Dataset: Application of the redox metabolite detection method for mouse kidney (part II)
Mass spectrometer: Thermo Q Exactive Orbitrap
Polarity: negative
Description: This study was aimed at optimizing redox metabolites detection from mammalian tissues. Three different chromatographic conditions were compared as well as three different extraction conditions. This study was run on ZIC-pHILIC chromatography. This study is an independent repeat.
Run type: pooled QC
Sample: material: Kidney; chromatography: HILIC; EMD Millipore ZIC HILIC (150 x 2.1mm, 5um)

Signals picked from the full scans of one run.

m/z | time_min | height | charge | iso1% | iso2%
103.004 | 4.77 | 1.3e5 | - | - | -
112.017 | 4.77 | 1.3e5 | - | - | -
766.544 | 4.77 | 1.3e5 | - | - | -
111.016 | 4.77 | 1.2e5 | - | - | -
367.007 | 4.77 | 1.1e5 | - | - | -
213.186 | 4.77 | 1.0e5 | - | - | -
410.088 | 4.77 | 8.2e4 | - | - | -
227.071 | 4.77 | 7.8e4 | - | - | -
286.919 | 4.79 | 6.7e5 | 1 | 14 | -
607.063 | 4.80 | 4.0e5 | 1 | 36 | -
222.982 | 4.80 | 9.2e4 | - | - | -
256.974 | 4.80 | 8.3e4 | - | - | -
352.015 | 4.80 | 7.5e4 | - | - | -
115.004 | 4.82 | 3.3e5 | - | - | -
295.885 | 4.82 | 1.5e5 | - | - | -
269.067 | 4.82 | 1.4e5 | - | - | -
140.978 | 4.82 | 1.1e5 | - | - | -
494.121 | 4.82 | 8.8e4 | - | - | -
149.995 | 4.82 | 8.3e4 | - | - | -
352.971 | 4.82 | 7.8e4 | - | - | -
154.015 | 4.82 | 7.6e4 | - | - | -
174.099 | 4.85 | 8.5e5 | - | - | -
178.018 | 4.85 | 2.7e5 | - | - | -
154.985 | 4.85 | 2.6e5 | - | - | -
309.034 | 4.85 | 2.0e5 | - | - | -
111.024 | 4.85 | 1.7e5 | - | - | -
255.032 | 4.85 | 1.5e5 | - | - | -
98.025 | 4.85 | 1.4e5 | - | - | -
110.025 | 4.85 | 1.2e5 | - | - | -
244.029 | 4.85 | 1.1e5 | - | - | -
144.111 | 4.85 | 1.0e5 | - | - | -
236.023 | 4.85 | 9.1e4 | - | - | -
319.013 | 4.85 | 8.4e4 | - | - | -
683.003 | 4.85 | 8.1e4 | - | - | -
426.937 | 4.87 | 9.1e5 | 1 | 19 | -
277.943 | 4.87 | 2.3e5 | - | - | -
395.008 | 4.87 | 9.6e4 | - | - | -
413.084 | 4.87 | 7.5e5 | - | - | -
299.035 | 4.87 | 5.0e5 | - | - | -
104.043 | 4.87 | 2.9e5 | - | - | -
305.037 | 4.87 | 2.6e5 | - | - | -
327.045 | 4.87 | 2.1e5 | - | - | -
661.019 | 4.87 | 8.0e4 | - | - | -
273.073 | 4.87 | 7.7e4 | - | - | -
297.153 | 4.89 | 1.4e5 | - | - | -
111.009 | 4.90 | 3.2e5 | - | - | -
137.941 | 4.90 | 1.7e5 | - | - | -
111.024 | 4.90 | 1.7e5 | - | - | -
509.114 | 4.90 | 1.0e5 | - | - | -
87.885 | 4.90 | 9.1e4 | - | - | -
208.029 | 4.90 | 8.4e4 | - | - | -
280.236 | 4.90 | 8.1e4 | - | - | -
411.109 | 4.90 | 8.0e4 | - | - | -
105.936 | 4.92 | 2.3e5 | - | - | -
307.062 | 4.92 | 1.3e5 | - | - | -
96.970 | 4.92 | 1.2e5 | - | - | -
133.051 | 4.92 | 1.1e5 | - | - | -
431.588 | 4.92 | 9.9e4 | - | - | -
213.186 | 4.92 | 9.8e4 | - | - | -
487.132 | 4.94 | 7.4e5 | - | - | -
293.176 | 4.94 | 5.9e5 | - | - | -
112.017 | 4.94 | 2.7e5 | - | - | -
443.075 | 4.94 | 2.3e5 | - | - | -
168.008 | 4.94 | 1.7e5 | - | - | -
158.127 | 4.94 | 1.4e5 | - | - | -
160.950 | 4.94 | 1.1e5 | - | - | -
460.901 | 4.94 | 9.5e4 | - | - | -
281.036 | 4.94 | 9.1e4 | - | - | -
566.030 | 4.94 | 8.6e4 | - | - | -
145.123 | 4.94 | 8.4e4 | - | - | -
395.015 | 4.94 | 8.2e4 | - | - | -
263.023 | 4.94 | 7.8e4 | - | - | -
321.011 | 4.94 | 7.7e4 | - | - | -
408.142 | 4.96 | 1.4e5 | - | - | -
265.148 | 4.97 | 3.3e5 | - | - | -
495.118 | 4.97 | 3.2e5 | - | - | -
281.018 | 4.97 | 2.5e5 | - | - | -
147.045 | 4.97 | 2.2e5 | - | - | -
488.135 | 4.97 | 1.5e5 | 1 | 38 | -
467.052 | 4.97 | 1.3e5 | - | - | -
185.155 | 4.97 | 1.0e5 | - | - | -
337.151 | 4.97 | 9.2e4 | - | - | -
289.068 | 4.97 | 8.9e4 | - | - | -
442.079 | 4.97 | 8.6e4 | - | - | -
365.047 | 4.97 | 8.4e4 | - | - | -
262.039 | 4.99 | 7.6e4 | - | - | -
95.980 | 4.99 | 6.3e5 | - | - | -
135.945 | 4.99 | 4.1e5 | - | - | -
279.039 | 4.99 | 2.9e5 | - | - | -
411.123 | 4.99 | 1.3e5 | - | - | -
563.039 | 4.99 | 9.6e4 | - | - | -
254.221 | 4.99 | 9.5e4 | - | - | -
123.994 | 4.99 | 8.9e4 | - | - | -
169.098 | 4.99 | 8.3e4 | - | - | -
764.569 | 4.99 | 8.1e4 | - | - | -
337.076 | 4.99 | 7.9e4 | - | - | -
446.099 | 5.02 | 2.7e5 | - | - | -
245.078 | 5.02 | 2.7e5 | - | - | -
328.046 | 5.02 | 1.6e5 | - | - | -
182.964 | 5.02 | 1.3e5 | - | - | -
